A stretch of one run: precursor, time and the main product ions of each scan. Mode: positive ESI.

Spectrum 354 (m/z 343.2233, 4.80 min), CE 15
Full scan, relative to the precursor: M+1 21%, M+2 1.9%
strong (>30%): 105.072 105.079 105.093 107.085 107.090 109.101 121.103 123.058 135.113 135.120 141.018 141.073 144.100 145.099 161.094 171.859 186.106 192.995 198.984 246.154 309.194 329.195
medium (5-30%): 123.009 153.132 157.899 206.064 288.095 293.125

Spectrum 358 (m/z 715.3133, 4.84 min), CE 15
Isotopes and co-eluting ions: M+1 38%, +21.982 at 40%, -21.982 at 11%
strong (>30%): 369.152
medium (5-30%): 193.117 194.123 545.068
weak (<5%): 175.095 193.122 217.030 284.127 289.078 369.035 369.671 369.748 370.154 370.159 388.822 399.909 416.212 431.195 462.978 471.142 473.172 479.719 505.971 525.160 544.033 596.949 621.583 669.268

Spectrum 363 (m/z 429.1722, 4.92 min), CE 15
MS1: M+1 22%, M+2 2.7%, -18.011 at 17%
strong (>30%): 304.078 304.085 305.081 305.090
medium (5-30%): 146.060 168.107 180.891 182.080 186.140 189.129 190.007 191.072 197.917 200.071 202.040 219.111 248.884 251.178 255.129 258.084 290.063 293.727 299.060 323.174 339.115 344.798 354.777 391.135

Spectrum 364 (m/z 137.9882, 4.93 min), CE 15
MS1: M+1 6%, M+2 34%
strong (>30%): 100.958

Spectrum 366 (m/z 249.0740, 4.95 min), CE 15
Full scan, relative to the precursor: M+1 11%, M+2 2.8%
strong (>30%): 132.905 149.908 150.907 150.915 161.063 167.919
medium (5-30%): 102.134 107.053 141.138 142.879 145.071 151.029 151.923 160.177 161.131 167.915 168.926 179.085 180.107 185.926 186.924 189.946 190.936 192.940 193.092 194.973 208.941 239.052

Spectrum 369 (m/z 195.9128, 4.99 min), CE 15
strong (>30%): 116.966 121.077 138.953 142.925 154.062 163.812 164.051 183.068

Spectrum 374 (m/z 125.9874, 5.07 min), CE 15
strong (>30%): 113.698

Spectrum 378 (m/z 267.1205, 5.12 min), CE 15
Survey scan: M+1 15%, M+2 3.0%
strong (>30%): 267.118
medium (5-30%): 105.033 107.072 130.911 131.086 132.909 137.009 145.086 146.001 149.059 151.038 153.020 156.077 156.891 157.017 163.059 166.082 170.113 183.068 194.085 196.024 197.106 197.997 198.985 211.877 226.030 228.095 233.829

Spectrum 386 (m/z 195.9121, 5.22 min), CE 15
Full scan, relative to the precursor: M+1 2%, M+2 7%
strong (>30%): 110.956 117.958 126.068 135.138 137.948 163.069 167.082 174.936 182.108 187.966 188.866
medium (5-30%): 106.979 110.913 113.964 141.139 145.128 152.064 167.942

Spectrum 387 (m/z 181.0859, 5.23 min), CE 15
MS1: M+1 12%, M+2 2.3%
strong (>30%): 107.049 110.953 115.057 120.081 122.036 124.993 141.985 153.069 155.016 155.085 156.003 168.085

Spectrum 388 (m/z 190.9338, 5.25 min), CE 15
strong (>30%): 107.049 108.079 110.972 128.058 132.055 135.046 152.985 172.977 173.099

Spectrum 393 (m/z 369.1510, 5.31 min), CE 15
strong (>30%): 105.071 144.066 146.108 149.005 156.045 190.979 191.071 193.117 225.098 225.918 229.891 239.179 239.911 241.092 242.949 248.826 250.971 258.808 261.115 268.755 277.798 284.878 290.829 292.854 310.075 311.836 349.117 369.148

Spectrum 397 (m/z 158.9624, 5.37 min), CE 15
strong (>30%): 115.057 116.057 129.066 143.075
medium (5-30%): 116.051 117.069

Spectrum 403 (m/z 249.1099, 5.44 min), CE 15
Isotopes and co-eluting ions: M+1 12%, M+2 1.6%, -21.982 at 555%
strong (>30%): 129.081 132.906 149.907 150.914 167.915 168.926
medium (5-30%): 105.001 116.911 136.992 143.076 145.066 148.919 150.906 150.919 150.970 151.900 151.922 160.992 172.925 177.972 182.960 189.023 190.930 191.003 191.928 208.947 208.987 210.949

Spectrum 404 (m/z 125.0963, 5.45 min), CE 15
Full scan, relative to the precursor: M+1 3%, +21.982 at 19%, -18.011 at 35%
strong (>30%): 107.274

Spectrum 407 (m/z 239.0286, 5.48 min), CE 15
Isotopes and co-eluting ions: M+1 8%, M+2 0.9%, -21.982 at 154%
strong (>30%): 117.123 130.914 133.885 135.917 150.907 151.901 151.925 179.019 181.980 185.917 205.029 218.023 221.054
medium (5-30%): 103.951 115.056 132.995 165.979

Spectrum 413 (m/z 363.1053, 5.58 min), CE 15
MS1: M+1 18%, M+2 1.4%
strong (>30%): 121.068 122.975 123.898 132.061 135.084 149.007 159.117 166.998 170.995 173.999 179.003 187.039 187.075 189.080 194.004 206.994 209.937 231.980 249.023 264.826 275.052 277.052 289.840 317.039 317.910 321.797 345.169 354.791

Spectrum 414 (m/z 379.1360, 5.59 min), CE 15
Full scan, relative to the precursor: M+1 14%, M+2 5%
strong (>30%): 105.073 112.970 117.075 119.071 147.115 151.000 157.105 162.959 170.059 175.147 187.005 195.052 199.929 215.147 216.077 217.160 220.984 226.119 228.034 231.135 256.132 269.011 279.155 280.913 301.071 307.184 330.719 366.735

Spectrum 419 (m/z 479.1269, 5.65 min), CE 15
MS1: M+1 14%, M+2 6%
strong (>30%): 117.918 141.880 145.017 170.062 216.010 234.915 241.930 247.099 248.064 303.120 303.139 303.160 305.162 305.180 331.038 334.029 339.808 350.257 361.072 381.023 414.195 420.773 422.087 422.204 422.998 436.232 437.091 479.122

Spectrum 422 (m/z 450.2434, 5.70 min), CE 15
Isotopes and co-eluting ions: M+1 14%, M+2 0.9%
strong (>30%): 275.163 450.244
medium (5-30%): 106.074 162.089 180.994 185.003 203.063 205.056 210.034 224.914 227.016 261.126 269.973 275.154 277.178 302.168 336.929 355.862 370.859 377.186 384.053 386.218 399.387 400.313 413.265 433.181
weak (<5%): 205.049 400.236

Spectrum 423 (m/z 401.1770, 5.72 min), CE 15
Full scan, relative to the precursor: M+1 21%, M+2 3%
strong (>30%): 102.092 113.955 115.021 123.046 125.007 159.073 172.073 186.957 208.855 214.025 216.993 224.051 225.090 236.102 274.849 282.739 323.207 360.147 369.374
medium (5-30%): 126.092 162.092 187.009 206.053 228.138 228.960 278.091 285.266 300.788

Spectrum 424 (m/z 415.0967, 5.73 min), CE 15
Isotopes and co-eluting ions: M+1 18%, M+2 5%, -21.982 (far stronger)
strong (>30%): 122.070 129.971 136.000 142.909 147.985 154.945 155.090 161.013 168.980 169.025 170.978 203.107 210.026 220.992 221.858 221.990 224.033 225.045 231.963 239.124 248.963 252.035 298.189 316.120 335.242 357.792 375.147 399.249

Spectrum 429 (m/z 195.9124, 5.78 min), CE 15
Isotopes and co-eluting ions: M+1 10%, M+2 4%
strong (>30%): 108.045 112.034 112.989 113.943 114.953 131.948 138.066 165.071

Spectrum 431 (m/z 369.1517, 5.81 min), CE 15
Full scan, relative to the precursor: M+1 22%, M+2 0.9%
strong (>30%): 145.103 163.000 164.107 193.123 195.133 195.137 202.054 276.877 312.868 369.151
medium (5-30%): 115.000 158.094 175.040 189.868 195.107 196.141 197.118 197.127 209.204 214.861 215.874 228.208 259.966 275.950 284.012 324.834 350.244 359.228

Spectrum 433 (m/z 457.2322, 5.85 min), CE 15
strong (>30%): 133.099 149.061 155.086 168.076 169.098 188.966 220.104 224.067 237.057 241.054 242.965 249.081 264.101 264.130 267.123 281.178 281.854 282.079 284.082 286.086 292.053 297.079 365.126 379.112 383.122 398.131 413.247 445.114

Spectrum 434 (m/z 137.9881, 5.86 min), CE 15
strong (>30%): 137.041

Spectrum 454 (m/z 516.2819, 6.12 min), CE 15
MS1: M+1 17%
strong (>30%): 124.083 136.077 143.020 155.987 191.071 207.132 211.060 213.157 213.167 227.107 233.080 233.086 259.135 259.142 278.162 293.027 305.074 307.015 321.112 324.154 331.070 340.251 341.142 354.207 425.132 429.510 435.063 485.734

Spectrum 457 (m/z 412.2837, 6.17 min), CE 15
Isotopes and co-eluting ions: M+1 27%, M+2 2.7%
strong (>30%): 105.069 106.066 120.089 131.953 149.136 158.857 166.070 173.133 178.130 181.014 185.098 195.121 199.147 211.145 215.010 220.126 224.043 230.886 235.164 237.142 237.148 255.205 256.038 258.148 263.182 319.245 337.254 350.231

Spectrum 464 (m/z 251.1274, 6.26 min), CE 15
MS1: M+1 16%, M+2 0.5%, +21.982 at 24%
strong (>30%): 107.087 117.074 123.079 133.902 141.071 143.082 148.112 148.922 149.096 149.908 150.913 151.908 151.923 152.082 154.905 165.071 167.092 167.917 168.095 168.868 169.911 173.095 178.080 179.068 179.082 190.935 233.064 238.115

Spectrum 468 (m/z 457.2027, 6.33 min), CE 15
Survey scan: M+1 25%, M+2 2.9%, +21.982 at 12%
strong (>30%): 281.172
medium (5-30%): 201.054 282.170 282.178 457.203
weak (<5%): 121.028 142.080 183.099 187.145 188.116 281.210 438.302

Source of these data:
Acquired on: Waters SYNAPT G2-S
